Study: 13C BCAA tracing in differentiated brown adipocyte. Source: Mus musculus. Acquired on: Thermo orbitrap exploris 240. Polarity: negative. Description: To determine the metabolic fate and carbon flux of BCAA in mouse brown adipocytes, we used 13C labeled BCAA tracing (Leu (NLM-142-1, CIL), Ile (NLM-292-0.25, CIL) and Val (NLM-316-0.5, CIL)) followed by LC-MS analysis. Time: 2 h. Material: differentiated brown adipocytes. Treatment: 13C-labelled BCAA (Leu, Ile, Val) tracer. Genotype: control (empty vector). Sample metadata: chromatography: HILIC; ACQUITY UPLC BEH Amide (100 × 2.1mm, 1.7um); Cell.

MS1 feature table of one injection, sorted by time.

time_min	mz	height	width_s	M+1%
2.17	319.0105	2.5e5	16	-
2.17	199.1706	2.4e5	20	-
2.17	301.0001	1.1e5	15	-
2.17	163.0612	1.1e5	11	-
2.17	330.9565	9.9e4	15	-
2.17	249.0518	8.7e4	15	-
2.17	173.0819	8.4e4	27	-
2.17	197.0125	7.2e4	14	-
2.17	259.0438	7.1e4	9	-
2.18	202.0725	4.8e5	23	-
2.18	157.1234	3.9e5	15	-
2.18	151.0575	3.7e5	17	-
2.18	163.0400	3.2e5	15	-
2.18	171.1391	2.3e5	11	-
2.18	327.1300	1.8e5	14	-
2.18	238.0933	1.8e5	13	-
2.18	234.0984	1.6e5	15	-
2.18	103.0401	1.5e5	16	-
2.18	338.9638	1.4e5	7	-
2.18	373.2957	1.2e5	13	37
2.18	305.0234	9.9e4	9	-
2.18	173.1183	8.1e4	25	-
2.18	111.0089	8.0e4	17	-
2.18	278.9975	7.2e4	5	-
2.20	310.9023	2.6e5	31	-
2.20	112.9993	1.4e5	16	-
2.20	294.1197	1.3e5	15	-
2.20	277.0737	1.2e5	8	-
2.20	193.0999	1.1e5	23	-
2.20	180.0303	9.6e4	8	-
2.20	316.9823	9.2e4	9	-
2.20	169.0274	7.8e4	4	-
2.21	156.9908	3.9e5	49	-
2.21	214.0490	2.2e5	5	-
2.21	345.0910	8.5e4	20	-
2.21	169.0870	7.9e4	18	-
2.21	303.0854	7.8e4	7	-
2.21	216.0459	7.7e4	5	-
2.21	143.1079	7.2e4	9	-
2.23	202.0820	7.8e5	6	-
2.23	228.0282	2.4e5	24	-
2.23	208.9346	9.1e4	10	-
2.23	118.9696	8.6e4	21	-
2.23	270.0748	8.5e4	8	-
2.23	309.0706	8.3e4	12	-
2.24	306.1309	4.9e5	14	-
2.24	99.0087	3.0e5	9	-
2.24	202.0688	1.5e5	19	-
2.24	195.0140	1.3e5	12	-
2.24	282.0865	9.3e4	11	-
2.24	483.2730	7.6e4	22	-
2.24	236.9927	7.2e4	33	-
2.26	263.0442	9.6e5	14	10
2.26	253.0001	6.0e5	7	-
2.26	171.9966	3.5e5	7	-
2.26	96.9600	1.5e5	10	-
2.26	202.0664	1.0e5	20	-
2.26	335.0033	8.6e4	4	-
2.27	170.9924	4.3e5	6	-
2.27	116.9725	2.8e5	20	-
2.27	228.9555	2.5e5	8	-
2.27	230.9525	9.6e4	7	-
2.27	184.9380	7.3e4	69	-
2.28	255.9746	7.7e5	8	-
2.28	171.0007	2.9e5	8	-
2.28	364.9827	1.5e5	6	-
2.28	340.9517	1.2e5	9	-
2.28	244.1378	8.5e4	33	-
2.30	191.0133	5.2e5	11	-
2.30	265.0413	3.1e5	13	16
2.30	202.0897	1.2e5	9	-
2.30	198.9804	8.7e4	9	-
2.30	316.0359	7.2e4	22	-
2.31	116.9286	9.8e5	3	-
2.31	287.0887	8.0e5	14	13
2.31	271.0592	2.0e5	14	-
2.31	245.1144	1.2e5	16	-
2.31	271.9486	1.2e5	7	-
2.32	143.9915	3.1e5	20	-
2.32	113.9914	1.9e5	14	-
2.32	228.0708	1.7e5	14	-
2.34	290.0632	9.4e5	12	10
2.34	255.0472	2.7e5	27	-
2.34	261.0382	1.5e5	21	-
2.34	357.0825	6.9e4	14	-
2.35	325.1507	5.1e5	18	15
2.35	235.0824	4.5e5	15	-
2.35	295.1036	2.9e5	15	-
2.35	107.0503	8.0e4	36	-
2.37	163.0400	2.8e5	7	-
2.37	328.1253	2.2e5	12	-
2.37	298.0782	2.1e5	13	-
2.37	301.1063	2.0e5	16	-
2.37	87.0451	1.7e5	4	-
2.37	212.0412	1.3e5	8	-
2.37	349.1037	9.9e4	10	-
2.37	187.0193	9.0e4	10	-
2.37	83.0251	7.7e4	56	-
2.38	101.0244	5.6e5	49	-
2.38	185.0223	2.8e5	10	-
2.39	179.9890	5.6e5	66	-
2.39	299.0775	4.2e5	18	-
2.39	206.0072	1.6e5	13	-
2.39	126.9051	8.6e4	49	-
2.41	180.0336	9.6e5	4	-
2.41	79.9573	2.2e5	19	-
2.41	99.0087	1.6e5	4	-
2.42	114.9948	1.4e5	25	-
2.42	231.0988	7.2e4	16	-
2.43	219.9897	3.2e5	14	-
2.43	163.0400	2.9e5	8	12
2.45	203.0326	7.1e5	16	10
2.45	211.0282	1.3e5	13	-
2.45	205.0829	8.7e4	13	-
2.45	241.0598	8.7e4	14	-
2.45	268.0789	8.6e4	13	-
2.45	219.0064	7.8e4	16	-
2.45	351.2205	7.6e4	22	-
2.45	214.0359	7.2e4	7	-
2.45	217.0175	7.1e4	20	-
2.46	94.9808	5.5e5	11	-
2.46	167.9972	8.9e4	8	-
2.46	181.0004	8.1e4	35	-
2.46	229.0485	7.7e4	13	-
2.48	113.9914	2.5e5	26	-
2.49	193.0718	1.3e5	13	-
2.50	181.0176	8.3e4	13	-
2.52	253.0930	2.1e5	13	-
2.53	225.0981	2.3e5	12	-
2.53	122.9770	8.9e4	7	-
2.54	166.0146	1.2e5	38	-
2.54	97.0407	1.1e5	16	-
2.54	114.9341	9.5e4	27	-
2.56	242.1763	5.1e5	8	13
2.56	401.2404	2.0e5	19	24
2.56	135.0664	9.5e4	11	-
2.56	138.9859	7.5e4	13	-
2.56	281.0880	7.1e4	4	-
2.57	165.0193	3.8e5	13	-
2.57	180.0383	1.2e5	6	-
2.58	203.0850	2.2e5	8	-
2.60	164.0214	4.3e5	82	-
2.60	231.9436	1.9e5	56	-
2.60	207.9534	1.6e5	21	-
2.60	384.0981	1.6e5	16	-
2.60	392.9191	1.2e5	19	-
2.60	237.9120	8.3e4	12	-
2.60	202.0995	7.6e4	5	-
2.60	298.1775	7.4e4	8	-
2.61	90.0186	2.8e5	7	-
2.61	203.0866	2.5e5	18	-
2.61	280.0676	2.1e5	16	-
2.61	238.9383	1.8e5	20	-
2.61	278.0520	1.3e5	21	-
2.61	316.9213	1.2e5	23	-
2.61	289.0332	1.1e5	7	-
2.61	364.9631	9.5e4	8	-
2.61	202.0547	8.8e4	14	-
2.61	234.9695	8.6e4	24	-
2.61	323.9160	8.4e4	19	-
2.63	212.9808	5.3e5	20	-
2.63	203.0743	3.9e5	20	-
2.63	231.0276	3.2e5	10	-
2.63	307.9421	2.6e5	21	-
2.63	203.0859	2.6e5	19	-
2.63	281.9845	2.5e5	20	-
2.63	498.2896	2.5e5	14	32
2.63	357.9823	1.4e5	18	-
2.63	253.0403	1.1e5	12	-
2.63	255.9683	8.9e4	20	-
2.63	391.9820	8.5e4	19	-
2.63	341.0404	8.4e4	42	-
2.63	308.0084	8.0e4	20	-
2.63	243.8995	7.7e4	41	-
2.63	356.1711	6.9e4	25	-
2.64	509.2887	4.3e5	14	32
2.64	254.9655	1.7e5	21	-
2.64	162.9399	1.7e5	32	-
2.64	263.9588	1.2e5	16	-
2.64	197.9424	9.9e4	17	-
2.64	383.9397	8.1e4	11	-
2.64	736.0067	7.4e4	19	-
2.64	201.0708	7.1e4	24	-
2.65	79.9573	2.5e5	21	-
2.65	161.9136	1.8e5	28	-
2.65	322.9790	1.6e5	18	-
2.65	225.0435	1.3e5	20	-
2.65	275.0458	1.2e5	17	-
2.65	432.9766	1.0e5	13	-
2.65	116.0354	8.6e4	61	-
2.65	332.9625	8.1e4	17	-
2.65	443.0895	7.0e4	10	-
2.67	202.0833	9.6e5	18	-
2.67	247.9847	9.4e5	18	-
2.67	195.0875	8.4e5	6	10
2.67	307.0050	7.3e5	19	-
2.67	202.0864	6.6e5	8	-
2.67	195.9454	3.4e5	20	-
2.67	202.0882	3.4e5	7	-
2.67	86.0248	1.7e5	25	-
